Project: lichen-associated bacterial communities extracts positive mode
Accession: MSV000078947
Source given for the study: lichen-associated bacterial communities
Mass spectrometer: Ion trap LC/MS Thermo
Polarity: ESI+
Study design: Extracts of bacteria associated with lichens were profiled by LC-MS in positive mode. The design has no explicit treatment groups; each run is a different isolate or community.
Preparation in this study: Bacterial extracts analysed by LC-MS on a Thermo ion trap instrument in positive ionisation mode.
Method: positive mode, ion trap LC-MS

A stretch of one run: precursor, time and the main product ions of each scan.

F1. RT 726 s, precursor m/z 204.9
84.7 | 128
94.2 | 151
112.0 | 91
121.0 | 193
124.0 | 99
131.3 | 172
149.0 | 876
161.1 | 255
163.1 | 236
176.0 | 436
177.0 | 1000
185.9 | 250
186.8 | 144
188.1 | 293
191.6 | 115
192.4 | 109
193.7 | 228
204.8 | 221

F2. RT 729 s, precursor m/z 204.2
104.6 | 202
126.0 | 197
144.8 | 166
147.1 | 196
149.0 | 139
159.2 | 227
160.9 | 387
161.9 | 237
163.0 | 200
168.2 | 138
175.5 | 507
176.7 | 630
185.1 | 213
186.1 | 235
187.3 | 164
188.9 | 890
194.7 | 159
204.1 | 1000

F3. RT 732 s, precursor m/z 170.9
54.9 | 21
68.1 | 21
72.0 | 864
89.1 | 95
92.6 | 55
97.8 | 83
114.7 | 82
124.9 | 21
125.8 | 1000
142.3 | 145
142.9 | 934
147.0 | 27
153.0 | 40

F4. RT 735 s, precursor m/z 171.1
54.8 | 25
71.2 | 69
72.0 | 479
86.9 | 23
89.0 | 77
92.1 | 21
97.8 | 114
114.7 | 62
125.2 | 90
126.0 | 824
138.8 | 65
142.9 | 1000
147.5 | 22
153.0 | 49
153.8 | 79
160.5 | 26

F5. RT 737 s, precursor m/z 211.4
69.9 | 423
70.9 | 103
86.0 | 399
95.0 | 79
126.8 | 343
128.9 | 98
138.1 | 126
139.2 | 79
140.8 | 92
146.9 | 689
155.1 | 128
166.3 | 133
175.1 | 104
183.0 | 1000
184.0 | 193
193.0 | 914
194.0 | 803
195.1 | 80

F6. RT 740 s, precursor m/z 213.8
98.7 | 23
140.8 | 116
157.1 | 93
157.8 | 1000
167.7 | 20
181.9 | 57
185.2 | 351
186.3 | 124
195.3 | 52
196.0 | 63
196.7 | 90
198.8 | 30
214.2 | 100

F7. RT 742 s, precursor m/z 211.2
70.0 | 329
81.1 | 60
85.9 | 217
110.1 | 68
110.8 | 172
128.7 | 86
141.0 | 104
146.9 | 1000
155.2 | 139
165.0 | 76
166.0 | 133
167.1 | 55
175.0 | 87
182.2 | 66
183.1 | 772
193.0 | 907
194.0 | 435
195.0 | 77

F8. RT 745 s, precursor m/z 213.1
70.2 | 14
158.1 | 21
168.2 | 38
171.2 | 11
183.2 | 12
184.5 | 38
185.2 | 438
186.1 | 84
195.2 | 59
213.2 | 1000

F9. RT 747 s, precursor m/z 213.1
95.2 | 14
158.1 | 29
168.2 | 25
183.9 | 31
185.1 | 680
186.1 | 83
194.5 | 21
195.2 | 21
196.0 | 21
213.2 | 1000

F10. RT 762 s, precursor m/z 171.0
68.9 | 78
74.8 | 150
86.0 | 478
89.0 | 22
96.9 | 152
97.9 | 83
113.9 | 171
114.8 | 274
125.1 | 41
125.9 | 1000
142.2 | 22
142.9 | 326
153.6 | 299
154.5 | 24

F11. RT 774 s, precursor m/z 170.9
68.9 | 168
71.8 | 54
75.0 | 128
84.0 | 57
85.9 | 540
89.0 | 59
96.3 | 60
97.0 | 272
97.9 | 52
113.4 | 83
114.3 | 260
115.0 | 43
124.7 | 156
125.9 | 1000
142.9 | 514
147.0 | 79
152.6 | 59
153.8 | 125

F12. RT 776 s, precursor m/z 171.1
71.9 | 92
75.0 | 212
82.1 | 49
82.9 | 112
84.3 | 69
85.9 | 404
88.9 | 136
92.0 | 58
97.0 | 142
97.9 | 97
114.1 | 162
114.8 | 450
125.1 | 58
125.9 | 1000
142.9 | 461
144.2 | 62
152.9 | 105
153.8 | 167

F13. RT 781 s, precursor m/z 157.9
71.9 | 35
83.2 | 72
84.2 | 174
96.9 | 116
101.2 | 39
102.0 | 169
106.8 | 528
116.0 | 29
124.1 | 227
124.8 | 1000
126.8 | 70
128.9 | 52
129.9 | 80
139.1 | 72
139.8 | 106
140.8 | 302
146.8 | 34
147.8 | 187

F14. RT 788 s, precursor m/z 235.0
87.0 | 25
120.1 | 126
160.0 | 34
161.9 | 87
179.1 | 43
187.0 | 23
189.0 | 224
206.9 | 1000
216.1 | 72
217.0 | 161

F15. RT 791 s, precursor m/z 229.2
83.0 | 23
110.9 | 56
114.9 | 41
128.8 | 448
140.8 | 152
146.8 | 476
155.1 | 20
168.8 | 20
170.1 | 24
192.9 | 236
210.1 | 74
210.9 | 1000

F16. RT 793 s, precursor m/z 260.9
85.9 | 38
120.0 | 111
125.0 | 26
126.0 | 30
136.1 | 26
186.9 | 41
197.0 | 1000
197.9 | 23
202.1 | 29
208.8 | 67
214.8 | 72
222.4 | 29
227.0 | 26
232.0 | 127
233.0 | 60
242.2 | 78
243.0 | 73
250.6 | 32

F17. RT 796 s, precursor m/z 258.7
114.0 | 133
125.1 | 647
143.2 | 32
146.9 | 28
153.1 | 195
161.1 | 70
185.1 | 29
194.8 | 46
196.9 | 145
201.0 | 187
203.0 | 103
224.8 | 167
230.4 | 165
231.0 | 1000
234.4 | 27
235.7 | 26
241.0 | 248
248.5 | 28

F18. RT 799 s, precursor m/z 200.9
100.9 | 28
110.9 | 200
115.9 | 28
128.8 | 1000
146.7 | 287
157.0 | 22
158.8 | 45
165.1 | 66
171.9 | 23
172.9 | 42
176.2 | 35
176.9 | 51
182.9 | 479
186.9 | 21
200.8 | 29

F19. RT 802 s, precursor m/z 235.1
95.9 | 112
139.0 | 429
142.5 | 122
156.4 | 251
159.1 | 141
160.8 | 131
175.2 | 246
179.0 | 1000
189.3 | 114
198.2 | 162
206.9 | 268
211.8 | 245
214.8 | 195
216.1 | 226
217.0 | 563
220.1 | 171
226.7 | 138
234.9 | 183

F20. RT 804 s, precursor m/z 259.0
107.2 | 36
114.0 | 59
125.0 | 213
126.8 | 33
144.1 | 88
153.0 | 127
175.1 | 68
197.0 | 265
201.0 | 116
203.1 | 34
216.4 | 39
224.9 | 941
230.2 | 75
231.0 | 1000
238.5 | 38
241.0 | 111
246.1 | 38
253.5 | 32

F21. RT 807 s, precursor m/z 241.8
132.2 | 31
144.4 | 50
157.1 | 178
162.7 | 40
173.3 | 48
184.8 | 30
191.1 | 66
195.3 | 37
196.9 | 58
198.8 | 32
208.6 | 35
212.5 | 68
213.1 | 61
214.1 | 332
222.8 | 192
225.0 | 1000
226.9 | 190
233.9 | 75

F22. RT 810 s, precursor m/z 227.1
68.2 | 29
85.2 | 57
86.0 | 491
136.1 | 118
143.0 | 48
152.9 | 80
154.1 | 49
172.0 | 22
180.7 | 89
182.1 | 340
183.1 | 21
197.8 | 31
198.4 | 73
199.0 | 1000
209.1 | 89
210.1 | 290

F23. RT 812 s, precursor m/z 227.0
67.9 | 44
84.8 | 58
85.9 | 709
136.0 | 118
142.9 | 60
152.7 | 151
154.2 | 39
180.2 | 31
181.0 | 53
182.1 | 333
192.2 | 40
199.0 | 1000
209.1 | 102
210.0 | 300

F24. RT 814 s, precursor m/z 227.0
68.0 | 37
85.4 | 51
86.0 | 328
113.6 | 24
135.3 | 22
136.1 | 63
143.0 | 28
152.8 | 84
154.1 | 70
171.0 | 36
180.9 | 100
182.0 | 356
198.2 | 54
199.0 | 1000
210.0 | 317

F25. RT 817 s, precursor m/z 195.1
57.9 | 20
68.5 | 27
69.9 | 1000
82.1 | 28
96.1 | 24
98.1 | 54
110.1 | 42
135.0 | 124
138.1 | 170
139.0 | 190
150.9 | 95
151.9 | 45
152.9 | 22
165.3 | 41
166.9 | 563
175.9 | 41
178.1 | 40
182.8 | 110

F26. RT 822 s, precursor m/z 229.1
82.9 | 64
86.0 | 171
87.0 | 108
101.1 | 54
110.9 | 70
114.3 | 45
128.8 | 425
140.9 | 240
146.8 | 548
160.0 | 71
181.8 | 52
183.0 | 136
192.9 | 172
199.0 | 131
200.0 | 495
210.3 | 145
210.9 | 1000
228.9 | 97

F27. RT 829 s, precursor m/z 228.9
83.0 | 36
101.0 | 31
110.9 | 65
127.9 | 53
128.8 | 638
139.8 | 25
140.9 | 178
145.7 | 53
146.8 | 610
193.0 | 116
200.1 | 25
204.6 | 25
209.7 | 73
210.9 | 1000
214.0 | 41
229.2 | 47

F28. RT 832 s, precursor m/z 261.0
90.8 | 31
124.8 | 28
126.9 | 23
136.1 | 1000
147.1 | 80
155.1 | 212
156.0 | 24
174.8 | 42
185.2 | 23
188.3 | 26
197.1 | 34
203.0 | 21
214.5 | 46
215.7 | 82
216.4 | 29
233.0 | 728
234.2 | 21
243.1 | 46

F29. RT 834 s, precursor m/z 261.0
107.1 | 43
112.9 | 35
119.1 | 40
131.9 | 31
136.0 | 1000
147.0 | 89
154.1 | 71
154.9 | 182
168.7 | 32
175.0 | 29
188.1 | 29
216.0 | 83
232.3 | 42
233.0 | 988
234.2 | 28
237.5 | 67

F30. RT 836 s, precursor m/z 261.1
91.1 | 49
106.6 | 24
113.0 | 23
136.0 | 1000
137.0 | 61
147.0 | 141
153.2 | 47
155.0 | 138
204.0 | 23
204.9 | 31
215.5 | 67
232.4 | 25
233.0 | 685
234.0 | 23
244.0 | 31
245.2 | 22

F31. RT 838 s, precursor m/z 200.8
100.8 | 57
107.8 | 37
110.8 | 113
122.7 | 73
127.6 | 55
128.2 | 75
128.8 | 1000
141.0 | 25
144.0 | 34
146.7 | 333
153.2 | 41
158.8 | 37
164.8 | 52
165.9 | 22
176.7 | 83
182.0 | 28
182.9 | 563

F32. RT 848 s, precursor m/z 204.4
94.1 | 476
96.9 | 76
110.1 | 76
120.1 | 89
121.2 | 91
132.2 | 82
133.1 | 106
145.1 | 157
157.8 | 81
162.9 | 182
173.2 | 172
180.1 | 247
180.8 | 213
186.0 | 200
189.1 | 388
190.0 | 96
194.6 | 156
204.2 | 1000

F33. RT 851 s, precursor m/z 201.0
101.0 | 36
110.1 | 25
110.8 | 152
118.6 | 32
127.2 | 21
128.2 | 169
128.9 | 1000
146.8 | 206
154.0 | 57
167.0 | 31
173.0 | 31
182.9 | 304
201.3 | 25

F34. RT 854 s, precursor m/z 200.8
111.0 | 122
118.0 | 34
122.0 | 34
128.8 | 1000
146.7 | 158
152.9 | 33
153.8 | 23
158.7 | 32
166.8 | 42
169.3 | 30
173.1 | 36
176.5 | 140
181.9 | 45
182.8 | 289
196.8 | 26

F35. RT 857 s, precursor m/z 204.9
93.9 | 557
109.9 | 224
120.1 | 260
137.0 | 257
149.1 | 973
151.1 | 181
163.0 | 205
176.2 | 307
177.0 | 1000
179.5 | 211
185.9 | 341
187.1 | 297
188.0 | 185
188.7 | 190
189.3 | 164
190.1 | 186
194.8 | 177
205.2 | 238

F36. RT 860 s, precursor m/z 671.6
344.5 | 397
357.5 | 312
494.8 | 228
586.1 | 486
601.7 | 37
611.6 | 113
613.1 | 160
620.6 | 279
621.8 | 375
624.9 | 244
630.7 | 499
635.4 | 405
639.0 | 549
642.8 | 51
651.8 | 344
654.0 | 1000
659.7 | 579
667.5 | 601

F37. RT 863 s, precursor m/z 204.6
93.9 | 693
95.0 | 303
109.5 | 621
116.9 | 206
120.0 | 183
131.0 | 226
134.0 | 262
149.0 | 674
155.8 | 201
159.1 | 556
163.0 | 200
164.5 | 396
172.0 | 269
176.0 | 184
177.1 | 1000
186.1 | 285
190.1 | 538
191.9 | 180

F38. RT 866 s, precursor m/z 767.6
495.4 | 271
508.0 | 314
523.0 | 141
547.8 | 251
602.3 | 202
656.9 | 453
659.0 | 414
706.8 | 1000
708.5 | 107
711.4 | 275
716.2 | 799
720.3 | 231
721.3 | 306
729.6 | 145
731.4 | 113
738.8 | 147
749.9 | 157
767.4 | 689

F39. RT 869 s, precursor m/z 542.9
188.4 | 109
282.0 | 220
316.4 | 134
336.4 | 321
356.3 | 134
397.9 | 119
413.2 | 82
423.3 | 136
436.0 | 142
440.1 | 117
472.3 | 315
488.2 | 145
504.6 | 1000
506.9 | 322
510.9 | 568
522.8 | 102
525.7 | 232
531.4 | 162

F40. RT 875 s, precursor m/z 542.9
168.9 | 298
302.0 | 319
313.9 | 479
332.6 | 1000
333.7 | 581
336.0 | 501
376.2 | 421
424.8 | 435
429.8 | 256
431.5 | 812
438.8 | 674
469.0 | 354
474.9 | 518
498.2 | 998
499.9 | 323
514.6 | 747
517.4 | 335
525.9 | 998

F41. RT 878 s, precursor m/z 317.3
187.2 | 45
194.2 | 44
213.9 | 78
232.1 | 112
234.8 | 62
244.1 | 47
251.3 | 73
252.9 | 1000
259.1 | 72
261.7 | 80
280.9 | 63
288.2 | 134
289.0 | 53
290.0 | 123
293.4 | 182
298.2 | 47
299.1 | 257
305.6 | 56

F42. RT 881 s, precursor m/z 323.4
167.1 | 375
235.5 | 563
252.7 | 183
266.2 | 260
267.9 | 297
279.1 | 253
280.2 | 443
285.0 | 233
294.3 | 236
296.1 | 328
297.5 | 197
299.6 | 1000
305.0 | 531
306.1 | 613
311.8 | 186
317.6 | 198
321.2 | 296
323.0 | 273

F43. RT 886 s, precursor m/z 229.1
68.9 | 77
85.9 | 537
87.0 | 518
100.9 | 86
128.7 | 208
146.8 | 387
154.0 | 192
154.6 | 89
169.8 | 283
171.7 | 162
181.0 | 168
182.0 | 1000
183.0 | 151
192.8 | 103
199.4 | 164
200.1 | 452
209.9 | 357
210.8 | 535

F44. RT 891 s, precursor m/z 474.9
249.0 | 566
266.3 | 247
282.2 | 52
289.6 | 233
298.9 | 130
300.0 | 122
301.5 | 120
302.7 | 163
306.1 | 65
318.7 | 95
338.3 | 97
339.1 | 70
387.0 | 82
447.0 | 314
455.3 | 70
457.1 | 445
473.0 | 384
475.1 | 1000

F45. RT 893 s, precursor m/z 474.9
149.1 | 72
249.0 | 521
282.0 | 73
283.1 | 76
289.6 | 463
299.1 | 73
301.8 | 330
319.7 | 89
323.7 | 125
361.1 | 144
383.9 | 83
416.1 | 141
445.7 | 82
457.0 | 97
457.6 | 165
473.1 | 308
474.6 | 1000
475.3 | 925

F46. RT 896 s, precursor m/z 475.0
244.9 | 68
249.0 | 1000
255.7 | 95
265.0 | 137
266.4 | 60
288.8 | 307
289.8 | 249
300.6 | 127
301.5 | 119
318.0 | 62
328.9 | 46
367.0 | 63
447.8 | 66
456.9 | 64
459.1 | 56
473.3 | 113
474.6 | 435
475.3 | 550

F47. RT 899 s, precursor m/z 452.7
262.9 | 185
321.1 | 417
335.9 | 396
355.0 | 304
362.5 | 202
394.8 | 279
396.0 | 1000
397.0 | 240
408.9 | 321
413.7 | 200
420.1 | 490
422.7 | 187
424.9 | 560
434.2 | 369
434.9 | 849
435.6 | 391
441.6 | 265
445.1 | 381

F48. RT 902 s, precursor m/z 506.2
339.3 | 78
340.8 | 199
348.2 | 147
364.1 | 105
364.9 | 78
366.1 | 121
408.0 | 107
409.9 | 103
416.7 | 106
419.1 | 90
460.1 | 253
461.0 | 77
463.1 | 1000
464.1 | 258
478.1 | 346
478.9 | 190
489.2 | 235
503.8 | 210

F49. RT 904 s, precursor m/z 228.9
68.9 | 41
86.0 | 882
87.0 | 297
110.8 | 55
128.7 | 86
146.8 | 391
153.0 | 41
153.9 | 210
167.2 | 39
181.1 | 151
182.0 | 1000
183.0 | 190
189.0 | 53
199.9 | 620
201.0 | 72
209.0 | 61
210.0 | 162
210.8 | 391

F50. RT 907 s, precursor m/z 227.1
67.8 | 60
70.0 | 34
85.4 | 40
86.0 | 935
114.0 | 33
135.9 | 157
143.0 | 144
152.9 | 241
154.2 | 32
166.0 | 96
170.9 | 195
171.8 | 32
180.9 | 458
197.3 | 34
199.1 | 1000
209.0 | 103
210.1 | 153
224.9 | 33

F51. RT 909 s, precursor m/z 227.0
67.9 | 29
85.3 | 45
86.0 | 819
114.0 | 48
135.4 | 30
136.2 | 26
143.0 | 60
153.1 | 84
154.1 | 48
170.7 | 75
180.3 | 28
181.0 | 139
182.0 | 34
183.2 | 64
198.4 | 125
199.1 | 1000
209.0 | 50
210.1 | 115

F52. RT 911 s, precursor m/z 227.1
67.9 | 43
85.9 | 830
114.0 | 75
136.0 | 144
143.0 | 70
152.9 | 75
154.1 | 28
166.0 | 30
171.0 | 158
181.0 | 134
182.0 | 93
182.8 | 47
198.2 | 59
199.0 | 1000
209.1 | 31
210.1 | 235

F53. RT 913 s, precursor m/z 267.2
97.5 | 130
110.3 | 54
120.0 | 99
130.1 | 135
141.9 | 55
151.7 | 84
178.1 | 96
183.3 | 113
192.5 | 114
208.5 | 86
223.0 | 115
226.1 | 62
243.4 | 150
248.7 | 1000
252.1 | 128
253.6 | 66
263.7 | 517
267.1 | 307

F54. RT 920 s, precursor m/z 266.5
120.0 | 290
144.1 | 189
195.7 | 558
198.1 | 171
201.2 | 670
216.9 | 495
221.9 | 718
225.2 | 202
233.8 | 170
237.7 | 489
238.8 | 217
248.7 | 1000
252.0 | 379
253.6 | 193
255.0 | 670
262.4 | 299
263.5 | 742
266.5 | 493

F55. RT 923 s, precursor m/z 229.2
85.3 | 63
86.0 | 529
87.0 | 328
111.1 | 46
128.9 | 87
137.0 | 116
142.5 | 58
143.8 | 155
146.7 | 123
152.8 | 125
153.9 | 102
171.2 | 150
183.0 | 80
198.9 | 107
200.0 | 1000
200.9 | 58
210.4 | 72
211.1 | 234

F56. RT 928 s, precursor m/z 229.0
85.9 | 543
87.0 | 402
110.7 | 72
128.7 | 454
140.8 | 170
146.7 | 348
153.9 | 128
155.4 | 88
160.0 | 86
172.0 | 71
182.2 | 316
183.3 | 70
193.1 | 105
199.2 | 145
200.1 | 1000
201.0 | 78
210.3 | 151
210.9 | 846

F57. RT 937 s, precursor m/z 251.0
151.0 | 232
152.2 | 371
153.1 | 739
154.9 | 156
163.9 | 140
166.9 | 345
178.5 | 119
190.2 | 221
191.7 | 260
192.4 | 237
209.4 | 116
217.7 | 251
223.1 | 308
226.9 | 655
233.0 | 1000
234.2 | 222
244.6 | 394
250.9 | 594

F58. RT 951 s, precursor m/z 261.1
86.0 | 92
120.1 | 1000
170.2 | 100
174.2 | 21
186.9 | 245
188.1 | 30
215.0 | 647
232.9 | 564
242.4 | 44
243.0 | 188

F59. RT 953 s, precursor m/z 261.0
85.9 | 136
119.9 | 609
170.3 | 31
186.5 | 60
187.1 | 301
197.8 | 21
215.0 | 1000
215.9 | 41
232.9 | 575
243.0 | 356

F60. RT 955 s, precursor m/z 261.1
85.8 | 90
120.1 | 709
161.0 | 21
170.2 | 70
187.0 | 214
215.0 | 1000
215.9 | 112
225.8 | 25
232.9 | 369
242.9 | 482

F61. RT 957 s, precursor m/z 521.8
170.2 | 93
215.1 | 42
225.9 | 58
261.1 | 1000
334.7 | 39
353.2 | 60
386.4 | 64
447.0 | 28
447.7 | 26
476.2 | 72
476.9 | 126
478.8 | 31
485.9 | 67
487.4 | 28
490.1 | 85
493.8 | 37
518.8 | 31
521.8 | 117

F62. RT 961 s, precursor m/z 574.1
257.0 | 165
270.0 | 146
313.9 | 346
314.9 | 133
319.6 | 129
329.9 | 119
331.7 | 157
332.9 | 333
345.7 | 102
348.0 | 286
356.6 | 115
358.0 | 105
374.8 | 161
399.0 | 117
483.0 | 1000
483.9 | 104
531.1 | 394
557.1 | 159

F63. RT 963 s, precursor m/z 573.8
269.9 | 584
286.0 | 218
301.8 | 177
314.0 | 912
315.9 | 179
319.6 | 230
328.6 | 165
330.0 | 170
331.1 | 407
335.0 | 199
347.6 | 383
356.1 | 201
365.8 | 170
374.8 | 330
416.9 | 161
441.9 | 245
483.0 | 1000
531.1 | 727

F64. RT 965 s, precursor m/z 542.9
221.4 | 155
273.9 | 168
283.1 | 204
287.3 | 171
299.9 | 193
317.2 | 202
429.1 | 488
431.0 | 195
443.7 | 173
471.0 | 114
484.9 | 686
492.6 | 144
499.0 | 246
503.7 | 195
504.6 | 213
524.1 | 1000
525.2 | 357
542.7 | 160

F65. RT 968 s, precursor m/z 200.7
82.8 | 24
85.1 | 22
101.1 | 52
110.9 | 95
128.1 | 43
128.8 | 1000
146.8 | 313
153.1 | 62
157.8 | 25
158.8 | 183
159.9 | 40
173.0 | 50
176.5 | 204
182.9 | 449
185.2 | 22

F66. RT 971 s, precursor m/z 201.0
101.1 | 24
110.9 | 120
126.7 | 31
127.9 | 50
128.8 | 1000
146.2 | 28
146.8 | 113
155.9 | 44
159.1 | 21
172.5 | 25
173.1 | 20
181.8 | 28
182.8 | 159

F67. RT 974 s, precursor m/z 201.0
110.9 | 139
127.6 | 108
128.8 | 1000
129.7 | 21
146.7 | 204
158.9 | 33
165.0 | 25
172.9 | 28
182.9 | 386
188.7 | 28
201.1 | 35

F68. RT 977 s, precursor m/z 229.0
67.9 | 63
86.0 | 112
87.0 | 62
111.1 | 75
128.8 | 575
136.7 | 80
140.8 | 211
146.8 | 507
153.9 | 115
171.8 | 97
182.1 | 205
183.1 | 88
192.9 | 132
200.1 | 516
201.0 | 51
209.1 | 68
210.2 | 208
210.9 | 1000

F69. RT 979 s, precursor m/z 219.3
119.2 | 40
120.1 | 1000
121.0 | 63
130.8 | 27
145.2 | 29
146.0 | 98
160.5 | 39
172.9 | 30
174.0 | 295
177.2 | 33
190.4 | 100
191.0 | 887
192.0 | 76
200.2 | 31
201.2 | 51
203.0 | 793
204.1 | 134
219.6 | 101

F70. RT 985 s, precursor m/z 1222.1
514.2 | 32
646.2 | 24
666.1 | 82
746.2 | 55
766.0 | 51
857.7 | 24
866.0 | 100
877.9 | 163
878.8 | 27
890.0 | 73
957.8 | 40
977.8 | 122
978.7 | 160
990.1 | 602
990.9 | 44
1049.8 | 28
1090.0 | 1000
1091.2 | 91

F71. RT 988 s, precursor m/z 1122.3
454.1 | 73
532.1 | 87
574.0 | 73
666.2 | 128
759.0 | 80
766.0 | 155
767.2 | 123
777.7 | 179
779.0 | 258
789.9 | 67
855.5 | 60
877.9 | 309
878.9 | 291
890.0 | 316
970.0 | 73
989.9 | 1000
991.1 | 286
1007.9 | 100

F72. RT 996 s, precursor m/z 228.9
86.1 | 135
87.0 | 129
96.0 | 64
100.0 | 61
100.9 | 56
110.9 | 110
128.8 | 456
140.9 | 137
145.4 | 78
146.8 | 707
181.9 | 117
183.2 | 188
193.0 | 93
199.9 | 335
204.5 | 82
210.1 | 303
210.9 | 1000
229.1 | 131

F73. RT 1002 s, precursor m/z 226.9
67.9 | 85
85.9 | 1000
114.1 | 71
136.1 | 81
142.7 | 93
143.5 | 35
153.0 | 159
158.9 | 51
170.9 | 160
181.0 | 343
182.1 | 47
184.0 | 52
198.2 | 76
199.0 | 864
208.2 | 52
209.0 | 258
210.1 | 483
227.3 | 34

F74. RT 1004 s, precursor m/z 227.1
67.8 | 49
85.9 | 905
98.1 | 38
113.9 | 52
117.1 | 41
136.1 | 116
143.0 | 116
152.8 | 208
158.7 | 51
171.1 | 61
180.1 | 39
181.0 | 414
183.1 | 53
199.0 | 1000
208.3 | 35
209.0 | 557
210.2 | 32
227.2 | 47
